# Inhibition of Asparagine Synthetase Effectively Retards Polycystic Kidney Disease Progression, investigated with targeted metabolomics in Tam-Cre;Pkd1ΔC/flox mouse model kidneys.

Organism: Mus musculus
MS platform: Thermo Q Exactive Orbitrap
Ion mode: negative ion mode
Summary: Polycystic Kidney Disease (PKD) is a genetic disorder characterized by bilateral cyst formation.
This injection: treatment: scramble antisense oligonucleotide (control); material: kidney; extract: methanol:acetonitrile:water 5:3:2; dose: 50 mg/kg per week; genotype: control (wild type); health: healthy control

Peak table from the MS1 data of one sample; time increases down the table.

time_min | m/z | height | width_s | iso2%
2.50 | 501.398 | 7.2e4 | 3 | -
2.50 | 126.936 | 6.2e4 | 1 | -
2.51 | 551.363 | 9.0e4 | 6 | -
2.51 | 133.992 | 6.4e4 | 11 | -
2.51 | 313.079 | 6.2e4 | 8 | -
2.51 | 544.485 | 2.6e5 | 2 | -
2.51 | 115.051 | 8.5e4 | 4 | -
2.51 | 222.125 | 7.6e4 | 7 | -
2.51 | 128.933 | 6.2e4 | 3 | -
2.51 | 115.004 | 6.1e4 | 4 | -
2.51 | 776.553 | 3.7e5 | 4 | -
2.51 | 476.278 | 3.5e5 | 5 | -
2.51 | 528.273 | 3.4e5 | 2 | -
2.51 | 874.491 | 2.5e5 | 12 | -
2.51 | 760.492 | 1.9e5 | 4 | -
2.51 | 607.422 | 1.9e5 | 1 | -
2.51 | 819.594 | 1.7e5 | 5 | -
2.51 | 426.188 | 1.7e5 | 3 | -
2.51 | 327.254 | 1.6e5 | 2 | -
2.51 | 687.578 | 1.5e5 | 2 | -
2.51 | 526.294 | 9.3e4 | 3 | -
2.51 | 84.723 | 6.5e4 | 4 | -
2.52 | 631.513 | 6.3e5 | 1 | -
2.52 | 539.326 | 1.0e5 | 12 | -
2.52 | 866.592 | 8.7e4 | 8 | -
2.52 | 547.422 | 7.7e4 | 3 | -
2.52 | 137.987 | 7.2e4 | 5 | -
2.52 | 557.406 | 1.1e5 | 1 | -
2.52 | 65.015 | 9.1e4 | 3 | -
2.52 | 72.993 | 9.0e4 | 11 | -
2.52 | 527.253 | 8.0e4 | 7 | -
2.53 | 581.497 | 5.7e5 | 1 | -
2.53 | 794.533 | 3.8e5 | 6 | -
2.53 | 97.328 | 2.5e5 | 3 | -
2.53 | 223.028 | 2.3e5 | 1 | -
2.53 | 413.246 | 1.5e5 | 1 | -
2.53 | 375.277 | 1.3e5 | 2 | -
2.53 | 477.282 | 1.1e5 | 4 | -
2.53 | 112.988 | 9.5e4 | 9 | -
2.53 | 455.277 | 9.2e4 | 3 | -
2.53 | 512.290 | 8.8e4 | 5 | -
2.53 | 777.556 | 8.3e4 | 2 | -
2.53 | 836.544 | 6.3e4 | 6 | -
2.53 | 88.167 | 6.2e4 | 2 | -
2.53 | 239.060 | 6.4e5 | 2 | -
2.53 | 437.291 | 2.9e5 | 1 | -
2.53 | 160.937 | 1.3e5 | 2 | -
2.53 | 724.988 | 7.5e4 | 3 | -
2.53 | 305.192 | 7.0e4 | 2 | -
2.53 | 451.325 | 6.3e4 | 2 | -
2.54 | 593.373 | 4.6e5 | 19 | -
2.54 | 893.555 | 1.9e5 | 3 | -
2.54 | 165.041 | 1.7e5 | 2 | -
2.54 | 466.310 | 1.2e5 | 12 | -
2.54 | 117.933 | 1.2e5 | 3 | -
2.54 | 585.362 | 1.1e5 | 2 | -
2.54 | 737.475 | 1.1e5 | 8 | -
2.54 | 196.028 | 1.0e5 | 9 | -
2.54 | 313.165 | 9.5e4 | 5 | -
2.54 | 315.145 | 6.2e4 | 4 | -
2.54 | 297.244 | 7.2e5 | 2 | -
2.54 | 775.548 | 4.6e5 | 11 | -
2.54 | 99.926 | 3.4e5 | 8 | -
2.54 | 141.017 | 2.9e5 | 9 | -
2.54 | 613.560 | 1.8e5 | 3 | -
2.54 | 795.538 | 1.8e5 | 7 | -
2.54 | 534.354 | 1.4e5 | 18 | -
2.54 | 383.317 | 1.0e5 | 1 | -
2.54 | 538.378 | 9.2e4 | 3 | -
2.54 | 521.387 | 9.1e4 | 2 | -
2.54 | 750.541 | 8.2e4 | 3 | -
2.54 | 744.527 | 8.2e4 | 6 | -
2.54 | 688.581 | 8.0e4 | 3 | -
2.54 | 591.321 | 7.7e4 | 3 | -
2.54 | 96.009 | 7.1e4 | 2 | -
2.55 | 68.996 | 2.1e5 | 16 | -
2.55 | 361.260 | 1.5e5 | 1 | -
2.55 | 375.310 | 1.3e5 | 3 | -
2.55 | 819.551 | 1.1e5 | 4 | -
2.55 | 273.134 | 9.8e4 | 10 | -
2.55 | 309.174 | 9.3e4 | 16 | -
2.55 | 92.614 | 9.3e4 | 3 | -
2.55 | 299.150 | 6.6e4 | 2 | -
2.55 | 429.285 | 6.3e4 | 1 | -
2.55 | 558.402 | 6.3e4 | 2 | -
2.55 | 100.926 | 6.3e4 | 2 | -
2.55 | 240.077 | 6.2e4 | 2 | -
2.56 | 389.293 | 6.2e5 | 6 | -
2.56 | 389.294 | 5.9e5 | 12 | -
2.56 | 339.290 | 4.6e5 | 2 | -
2.56 | 501.282 | 3.7e5 | 4 | -
2.56 | 871.534 | 3.7e5 | 3 | -
2.56 | 443.302 | 1.5e5 | 3 | -
2.56 | 203.056 | 9.7e4 | 3 | -
2.56 | 352.202 | 9.0e4 | 4 | -
2.56 | 342.173 | 8.6e4 | 2 | -
2.56 | 563.248 | 8.5e4 | 2 | -
2.56 | 487.419 | 7.6e4 | 4 | -
2.56 | 66.010 | 7.5e4 | 9 | -
2.56 | 736.492 | 7.2e4 | 3 | -
2.56 | 187.098 | 2.4e5 | 2 | -
2.56 | 585.528 | 1.9e5 | 4 | -
2.56 | 160.937 | 1.7e5 | 3 | -
2.56 | 744.491 | 1.2e5 | 3 | -
2.56 | 612.386 | 1.1e5 | 11 | -
2.56 | 469.332 | 1.0e5 | 2 | -
2.56 | 876.504 | 8.1e4 | 5 | -
2.56 | 171.066 | 7.2e4 | 4 | -
2.56 | 221.082 | 7.2e4 | 5 | -
2.56 | 393.313 | 7.0e4 | 5 | -
2.56 | 212.979 | 6.3e4 | 4 | -
2.56 | 243.124 | 8.4e4 | 4 | -
2.56 | 199.134 | 6.9e4 | 3 | -
2.57 | 437.291 | 2.4e5 | 2 | -
2.57 | 97.328 | 2.4e5 | 4 | -
2.57 | 536.406 | 1.0e5 | 10 | -
2.57 | 229.108 | 9.8e4 | 21 | -
2.57 | 114.020 | 8.6e4 | 4 | -
2.57 | 175.061 | 7.5e4 | 4 | -
2.57 | 341.196 | 7.0e4 | 6 | -
2.57 | 395.293 | 6.6e4 | 3 | -
2.57 | 164.021 | 6.4e4 | 3 | -
2.57 | 325.079 | 2.8e5 | 1 | -
2.57 | 385.100 | 2.2e5 | 1 | -
2.57 | 389.337 | 9.5e4 | 4 | -
2.57 | 870.615 | 8.9e4 | 1 | -
2.57 | 443.260 | 8.1e4 | 9 | -
2.57 | 199.170 | 7.7e4 | 7 | -
2.58 | 607.513 | 6.8e5 | 2 | -
2.58 | 173.082 | 3.9e5 | 2 | -
2.58 | 99.926 | 3.7e5 | 8 | -
2.58 | 136.863 | 2.6e5 | 7 | -
2.58 | 413.291 | 1.6e5 | 1 | -
2.58 | 127.040 | 1.0e5 | 6 | -
2.58 | 589.336 | 9.8e4 | 12 | -
2.58 | 789.527 | 9.1e4 | 10 | -
2.58 | 85.030 | 8.0e4 | 6 | -
2.58 | 271.119 | 7.1e4 | 2 | -
2.58 | 222.125 | 7.0e4 | 1 | -
2.58 | 378.301 | 6.7e4 | 2 | -
2.58 | 287.994 | 6.4e4 | 7 | -
2.58 | 509.349 | 6.1e4 | 5 | -
2.59 | 695.312 | 3.3e5 | 1 | -
2.59 | 633.438 | 2.9e5 | 2 | -
2.59 | 753.227 | 1.6e5 | 1 | -
2.59 | 681.296 | 1.2e5 | 1 | -
2.59 | 171.103 | 3.6e5 | 2 | -
2.59 | 735.506 | 2.5e5 | 2 | -
2.59 | 73.059 | 2.3e5 | 2 | -
2.59 | 423.221 | 2.0e5 | 1 | -
2.59 | 81.809 | 1.5e5 | 1 | -
2.59 | 241.072 | 1.4e5 | 2 | -
2.59 | 671.268 | 1.1e5 | 1 | -
2.59 | 271.228 | 9.9e4 | 4 | -
2.59 | 698.287 | 9.6e4 | 1 | -
2.59 | 160.943 | 8.2e4 | 6 | -
2.59 | 737.475 | 7.7e4 | 9 | -
2.59 | 185.046 | 7.5e4 | 5 | -
2.59 | 393.287 | 6.5e4 | 5 | -
2.60 | 801.625 | 7.3e5 | 2 | 25
2.60 | 429.214 | 6.7e5 | 1 | -
2.60 | 283.243 | 3.7e5 | 2 | -
2.60 | 427.158 | 3.0e5 | 1 | -
2.60 | 101.062 | 2.3e5 | 1 | -
2.60 | 73.171 | 1.0e5 | 1 | -
2.60 | 389.279 | 6.5e4 | 2 | -
2.60 | 83.025 | 6.0e5 | 1 | -
2.60 | 838.560 | 8.5e4 | 9 | -
2.60 | 115.004 | 7.0e4 | 6 | -
2.60 | 902.522 | 6.7e4 | 7 | -
2.60 | 808.513 | 6.4e4 | 3 | -
2.60 | 136.965 | 6.1e4 | 7 | -
2.60 | 569.497 | 4.5e5 | 1 | -
2.60 | 124.007 | 1.1e5 | 6 | -
2.60 | 571.349 | 8.4e4 | 2 | -
2.60 | 760.513 | 6.6e4 | 3 | -
2.61 | 671.565 | 1.2e5 | 2 | -
2.61 | 355.286 | 7.4e4 | 2 | -
2.61 | 126.936 | 6.5e4 | 9 | -
2.62 | 341.270 | 6.8e5 | 3 | -
2.62 | 157.087 | 3.4e5 | 2 | -
2.62 | 171.139 | 2.0e5 | 2 | -
2.62 | 299.259 | 1.5e5 | 2 | -
2.62 | 259.082 | 1.1e5 | 4 | -
2.62 | 404.328 | 7.8e4 | 5 | -
2.62 | 596.348 | 7.4e4 | 4 | -
2.62 | 223.028 | 6.4e4 | 3 | -
2.62 | 101.062 | 6.0e5 | 2 | -
2.62 | 101.173 | 2.7e5 | 3 | -
2.62 | 459.351 | 1.2e5 | 6 | -
2.62 | 119.035 | 7.9e4 | 5 | -
2.62 | 761.534 | 7.6e4 | 3 | -
2.62 | 551.362 | 7.6e4 | 5 | -
2.62 | 561.438 | 6.9e4 | 3 | -
2.62 | 455.277 | 6.3e4 | 3 | -
2.62 | 101.285 | 6.3e4 | 2 | -
2.63 | 127.001 | 8.8e4 | 19 | -
2.63 | 72.993 | 7.9e4 | 3 | -
2.63 | 93.824 | 6.8e4 | 12 | -
2.63 | 392.284 | 2.5e5 | 11 | -
